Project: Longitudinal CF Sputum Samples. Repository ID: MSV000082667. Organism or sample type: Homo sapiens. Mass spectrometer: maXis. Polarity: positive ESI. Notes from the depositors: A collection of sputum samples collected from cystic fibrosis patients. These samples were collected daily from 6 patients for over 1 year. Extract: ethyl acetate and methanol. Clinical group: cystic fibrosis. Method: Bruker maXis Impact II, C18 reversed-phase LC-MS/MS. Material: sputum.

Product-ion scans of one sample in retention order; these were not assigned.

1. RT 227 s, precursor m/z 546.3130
70.0591:11 72.0752:8 84.0386:10 86.0917:55 102.0506:13 110.0675:12 120.0784:11 129.1006:17 132.0994:18 136.0731:15 145.0959:13 147.1109:9 159.0896:17 173.0895:26 173.1266:50 183.1132:8 187.1096:8 201.0880:9 201.1227:100 202.1236:11 215.1375:12 216.0990:7 229.1162:18 231.0592:12 302.1374:23 302.1727:9 331.1240:18 430.1916:12

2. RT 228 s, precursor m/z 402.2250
70.0603:19 84.0394:6 86.0919:46 87.0967:7 102.0511:7 110.0663:11 112.0845:7 113.0671:11 120.0776:27 128.1042:8 129.0983:11 136.0741:8 143.1138:7 165.0510:7 173.1264:100 174.1299:15 185.1023:23 194.1285:8 195.1104:13 201.1221:8 203.1027:16 237.1337:26 245.1269:6 254.1610:54 255.1631:6 259.1544:8 373.2379:11 384.2080:8

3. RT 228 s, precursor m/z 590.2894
70.0600:19 84.0398:17 86.0918:24 102.0522:22 110.0681:21 116.0672:9 120.0779:19 129.1001:19 136.0730:100 137.0759:13 159.0879:11 165.0524:18 173.1290:11 182.0799:55 183.1465:12 193.0963:20 201.1212:12 215.1382:12 235.1088:21 239.1089:75 265.1187:13 293.1167:11 322.1525:37 340.1640:45 421.2219:27 439.2287:29 463.2310:10 536.2867:10

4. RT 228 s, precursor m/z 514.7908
70.0600:20 72.0754:15 84.0394:12 84.0749:10 86.0918:100 102.0505:19 110.0684:19 115.0828:9 120.0779:32 129.0986:15 130.0633:9 136.0735:19 141.0980:9 143.1155:14 159.0889:13 159.1101:16 186.1231:30 201.1226:26 214.1190:12 215.1388:71 229.1163:10 229.1517:9 243.1341:25 244.0940:18 253.1662:11 357.1792:11 360.1461:10 460.2536:15

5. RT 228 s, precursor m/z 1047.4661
129.0991:16 168.0628:7 204.0834:5 213.0868:5 226.1186:9 243.1351:7 244.1322:10 244.1627:4 274.0887:8 344.1301:6 355.1640:5 373.1790:6 387.1719:5 415.1634:13 470.2326:6 544.2136:10 545.2065:5 585.2547:10 586.2524:4 658.2834:4 675.3015:28 676.3048:8 716.2810:5 787.3275:7 788.3351:4 916.3669:9 917.3706:4 1047.4650:100

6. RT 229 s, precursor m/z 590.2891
70.0598:9 84.0396:7 86.0918:15 102.0510:13 110.0666:11 120.0782:9 129.0986:6 136.0727:100 137.0752:7 165.0535:16 182.0796:47 183.0835:7 183.1490:11 193.0971:12 211.1440:7 235.1086:12 239.1108:56 240.1156:7 265.1188:7 293.1137:8 296.1362:10 322.1508:24 323.1561:6 340.1624:30 341.1643:8 348.1689:8 421.2219:20 439.2311:26

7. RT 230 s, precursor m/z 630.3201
70.0597:14 72.0764:8 84.0397:4 84.0760:13 86.0915:18 101.0661:9 102.0505:6 110.0670:10 115.0842:6 118.0831:6 120.0774:11 129.0993:27 136.0733:100 137.0759:5 155.0802:4 172.1058:5 187.1074:7 187.1419:5 201.1213:4 226.1189:8 240.1323:6 245.0775:5 265.1185:9 281.1502:10 283.1383:6 288.0848:4 293.1155:6 584.2724:7

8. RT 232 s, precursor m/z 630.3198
70.0600:8 72.0760:5 84.0391:4 84.0767:9 86.0916:17 101.0670:6 110.0674:4 115.0832:5 118.0819:4 119.0458:4 120.0782:5 129.0997:16 136.0734:100 137.0763:8 155.0792:5 187.1055:5 226.1180:11 240.1358:7 265.1189:13 281.1501:10 283.1386:6 287.1736:5 288.0822:4 293.1121:7 297.1560:7 315.1674:7 421.2106:4 584.2717:7

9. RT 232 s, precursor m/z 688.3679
70.0594:28 86.0921:25 110.0685:15 116.0650:11 120.0781:22 129.1006:16 136.0745:16 155.0794:12 187.1425:20 201.1220:12 215.1385:17 226.1184:30 229.1190:10 229.1537:24 230.0797:17 243.1335:10 254.0592:13 268.1428:14 345.1068:33 383.2294:20 434.2375:20 448.2310:10 470.3014:10 480.2803:42 496.7577:16 618.3038:14 631.3294:13 688.3691:100

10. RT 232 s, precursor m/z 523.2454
70.0605:16 84.0393:13 84.0760:14 86.0922:60 102.0500:14 110.0675:20 116.0671:10 120.0773:100 121.0817:9 129.1001:21 136.0731:26 143.1148:14 155.0831:9 166.0842:14 181.0593:11 185.0538:9 185.1271:10 197.1259:14 199.0720:18 201.1231:29 203.0866:9 215.1378:9 217.0818:51 244.0931:11 245.0759:42 260.1069:10 267.1203:11 279.1701:10

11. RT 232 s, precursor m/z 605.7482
70.0595:14 86.0921:36 102.0513:17 110.0677:11 120.0779:100 129.0997:10 157.1313:70 177.1012:62 178.1053:10 185.1272:73 186.1304:9 187.0887:20 201.0862:73 201.1219:9 205.0963:53 215.0849:13 216.0972:13 219.0978:17 229.1543:20 242.1500:87 243.1283:11 243.1556:11 249.1230:19 263.1392:16 277.1179:27 298.1246:9 334.1397:20 361.2243:28

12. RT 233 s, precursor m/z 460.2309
70.0597:22 72.0759:29 84.0406:13 84.0761:62 86.0919:61 88.0343:13 110.0645:14 118.0838:44 120.0780:24 127.0832:12 129.0995:66 130.0617:100 136.0736:11 141.0979:14 143.1148:13 152.0690:20 159.0898:93 170.0570:14 173.1254:10 187.1056:32 197.1270:22 197.1636:14 198.0735:11 200.1381:19 201.1223:33 215.1355:11 229.1549:17 233.1124:21
